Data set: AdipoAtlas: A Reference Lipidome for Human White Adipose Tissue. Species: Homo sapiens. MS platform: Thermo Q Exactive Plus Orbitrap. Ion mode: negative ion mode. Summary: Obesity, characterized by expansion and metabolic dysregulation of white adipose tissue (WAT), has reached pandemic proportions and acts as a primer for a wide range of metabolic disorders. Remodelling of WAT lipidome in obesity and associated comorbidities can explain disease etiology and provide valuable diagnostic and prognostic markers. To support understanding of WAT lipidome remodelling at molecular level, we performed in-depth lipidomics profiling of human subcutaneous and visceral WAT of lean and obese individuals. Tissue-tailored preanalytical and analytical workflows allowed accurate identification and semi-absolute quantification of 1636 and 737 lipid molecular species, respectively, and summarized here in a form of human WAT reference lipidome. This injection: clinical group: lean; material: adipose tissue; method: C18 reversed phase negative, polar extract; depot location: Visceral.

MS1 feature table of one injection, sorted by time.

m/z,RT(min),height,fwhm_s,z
428.069,2.19,3.2e5,13,-
420.038,2.19,1.9e5,12,1
329.152,2.19,1.3e5,12,-
351.134,2.19,1.3e5,12,-
461.088,2.19,1.1e5,13,-
410.148,2.19,1.1e5,12,-
430.066,2.19,1.1e5,13,-
491.121,2.19,1.0e5,13,-
376.098,2.19,7.5e4,12,-
529.075,2.19,6.7e4,13,1
587.359,2.19,6.7e4,9,-
559.108,2.19,5.4e4,13,-
401.103,2.19,4.9e4,13,-
391.074,2.19,4.9e4,12,-
393.072,2.19,4.8e4,7,-
609.341,2.19,4.3e4,8,1
337.183,2.19,4.3e4,11,-
419.043,2.19,4.1e4,9,-
640.270,2.19,4.0e4,10,-
413.125,2.19,4.0e4,13,-
210.077,2.20,5.4e4,12,-
143.108,2.20,3.9e4,22,-
597.063,2.20,3.7e4,13,-
272.036,2.21,3.8e4,11,-
187.134,2.22,1.5e5,16,1
187.942,2.22,8.6e4,186,-
377.158,2.24,5.1e4,16,-
195.139,2.31,2.7e5,12,1
395.244,2.32,1.9e5,15,1
307.116,2.32,9.7e4,12,-
417.167,2.36,1.5e5,16,1
332.111,2.36,4.0e4,15,-
288.937,2.39,7.0e4,18,-
201.150,2.41,4.3e4,15,-
548.091,2.42,6.3e4,15,-
524.849,2.43,6.8e4,116,-
529.166,2.43,3.4e4,12,-
538.062,2.44,4.1e4,16,-
558.119,2.45,5.6e4,15,-
215.165,2.45,4.2e4,14,-
192.929,2.45,1.3e5,281,-
335.198,2.45,6.0e4,15,-
304.909,2.45,5.8e4,70,-
288.937,2.46,5.9e4,5,-
227.129,2.46,5.7e4,13,-
145.942,2.46,3.9e4,153,-
459.202,2.46,3.4e4,13,-
390.874,2.47,3.4e4,179,-
310.858,2.48,5.9e4,80,-
288.936,2.51,5.6e4,2,1
194.082,2.51,2.1e5,12,1
190.928,2.52,1.1e6,107,-
148.919,2.52,4.3e4,159,-
146.939,2.53,9.7e5,73,-
326.830,2.53,3.5e4,37,-
112.986,2.54,1.1e6,13,-
320.886,2.54,2.4e5,139,-
288.936,2.54,6.7e4,3,-
456.861,2.55,1.0e5,103,-
194.924,2.56,5.5e4,189,-
232.764,2.58,2.2e5,70,-
249.150,2.59,6.7e4,18,1
234.761,2.60,1.5e5,64,-
288.936,2.60,6.3e4,3,-
313.238,2.60,3.5e4,12,-
112.986,2.62,1.1e6,2,-
288.937,2.64,6.7e4,17,-
380.069,2.66,5.6e4,14,-
189.858,2.67,3.7e4,66,-
207.918,2.69,6.4e4,90,-
230.766,2.70,1.9e5,73,-
236.759,2.70,5.4e4,57,-
388.874,2.70,1.2e5,142,-
189.931,2.70,5.1e4,84,-
146.939,2.71,8.8e5,54,-
249.978,2.71,2.4e5,223,1
197.890,2.71,5.1e4,71,-
267.196,2.72,1.6e5,11,1
229.920,2.72,4.9e4,101,-
293.087,2.73,4.7e4,18,-
311.223,2.73,4.6e4,33,-
311.186,2.78,9.6e4,11,-
291.103,2.78,3.9e4,10,-
162.839,2.79,1.7e5,127,-
231.917,2.79,3.5e4,90,-
208.098,2.79,3.4e4,10,-
286.051,2.81,1.3e5,11,-
327.994,2.81,6.1e4,11,-
325.202,2.81,5.3e4,13,1
329.991,2.81,4.2e4,11,-
241.145,2.82,3.4e4,12,-
241.946,2.83,4.8e4,106,-
239.949,2.84,1.3e5,173,-
157.123,2.85,7.1e4,14,-
297.153,2.88,2.8e5,18,-
160.842,2.88,1.8e5,112,-
469.110,2.88,5.4e4,12,-
463.093,2.88,4.6e4,10,-
365.140,2.88,3.4e4,12,-
323.106,2.89,8.0e4,12,-
